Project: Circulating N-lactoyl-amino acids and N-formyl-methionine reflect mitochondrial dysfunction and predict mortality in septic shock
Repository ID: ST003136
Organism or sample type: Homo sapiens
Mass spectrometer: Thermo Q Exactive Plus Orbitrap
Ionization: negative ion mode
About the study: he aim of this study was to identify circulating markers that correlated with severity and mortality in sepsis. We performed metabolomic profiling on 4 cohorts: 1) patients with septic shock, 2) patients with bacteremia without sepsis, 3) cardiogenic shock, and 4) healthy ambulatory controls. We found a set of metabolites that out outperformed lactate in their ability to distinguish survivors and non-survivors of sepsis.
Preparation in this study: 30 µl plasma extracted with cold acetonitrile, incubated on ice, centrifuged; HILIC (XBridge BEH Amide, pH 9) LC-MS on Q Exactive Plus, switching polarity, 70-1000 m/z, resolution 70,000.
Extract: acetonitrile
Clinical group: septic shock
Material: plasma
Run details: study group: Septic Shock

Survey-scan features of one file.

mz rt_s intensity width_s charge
243.992 87 7.7e5 5 -
218.997 87 6.6e5 5 -
107.038 87 5.9e5 3 -
246.992 87 5.8e5 5 -
297.243 87 4.4e5 5 -
96.960 87 3.4e5 3 -
225.060 87 2.7e5 6 2
284.268 87 1.8e5 3 -
114.936 87 1.7e5 7 -
385.169 87 1.5e5 5 -
491.044 87 1.5e5 3 -
230.997 87 1.4e5 5 -
247.027 87 1.4e5 5 -
291.124 87 1.4e5 5 -
122.033 87 1.2e5 5 -
135.971 87 1.0e5 5 -
99.045 87 1.0e5 6 -
234.976 87 1.0e5 14 -
285.171 87 9.7e4 5 -
134.865 87 9.1e4 18 -
176.072 87 8.8e4 9 -
160.040 87 8.2e4 13 -
208.062 87 7.4e4 7 -
155.874 87 6.0e4 5 -
188.006 87 5.6e4 6 -
207.012 88 7.8e5 6 1
258.008 88 5.7e5 6 -
197.155 88 4.0e5 5 -
185.155 88 3.5e5 5 -
94.030 88 3.2e5 5 -
193.090 88 3.1e5 5 -
232.059 88 3.1e5 6 -
295.228 88 2.9e5 6 -
133.992 88 2.6e5 7 -
183.103 88 2.5e5 6 -
419.208 88 2.4e5 5 -
238.969 88 2.3e5 6 -
269.212 88 2.2e5 6 -
283.155 88 1.7e5 5 -
329.176 88 1.4e5 7 -
226.068 88 1.4e5 5 -
274.039 88 1.2e5 5 -
123.902 88 1.2e5 22 -
118.030 88 8.8e4 7 -
136.040 88 6.7e4 18 -
866.591 90 8.7e5 6 1
331.122 90 7.8e5 5 -
195.139 90 4.5e5 7 -
892.607 90 4.2e5 6 1
142.051 90 3.5e5 7 -
480.279 90 3.2e5 6 -
245.093 90 2.7e5 7 -
852.613 90 2.5e5 6 1
331.191 90 2.4e5 6 -
126.017 90 2.4e5 18 -
228.123 90 1.7e5 6 -
231.927 90 1.7e5 6 -
826.596 90 1.6e5 6 -
851.594 90 1.5e5 9 -
850.597 90 1.3e5 5 -
890.591 90 1.2e5 5 1
186.994 90 9.9e4 6 -
169.087 90 9.7e4 13 -
259.118 90 7.9e4 6 -
295.807 90 7.6e4 62 -
445.332 90 7.4e4 8 -
99.008 90 5.1e4 6 -
73.030 91 7.8e5 85 1
180.067 91 7.4e5 7 1
183.139 91 6.2e5 7 1
236.105 91 5.6e5 7 1
137.024 91 4.6e5 8 -
221.155 91 4.0e5 7 -
329.153 91 3.8e5 3 -
823.561 91 3.7e5 7 -
838.560 91 3.5e5 6 1
309.171 91 2.4e5 5 -
152.986 91 2.3e5 8 -
191.108 91 2.3e5 12 -
825.579 91 2.0e5 9 -
229.987 91 2.0e5 7 -
271.228 91 1.9e5 9 -
140.035 91 1.4e5 6 -
241.181 91 1.4e5 9 -
93.400 91 1.1e5 6 -
847.561 91 1.1e5 8 -
849.575 91 9.3e4 5 -
181.123 91 8.0e4 9 -
162.020 92 3.1e5 7 -
987.575 92 2.1e5 6 -
225.113 92 1.7e5 8 -
165.043 92 1.7e5 9 -
220.147 92 1.6e5 6 -
482.295 92 1.5e5 6 -
108.046 92 1.5e5 14 -
830.591 92 1.3e5 6 -
373.275 92 1.0e5 5 -
573.241 92 8.5e4 5 -
343.995 92 7.8e4 9 -
235.008 92 7.6e4 5 -
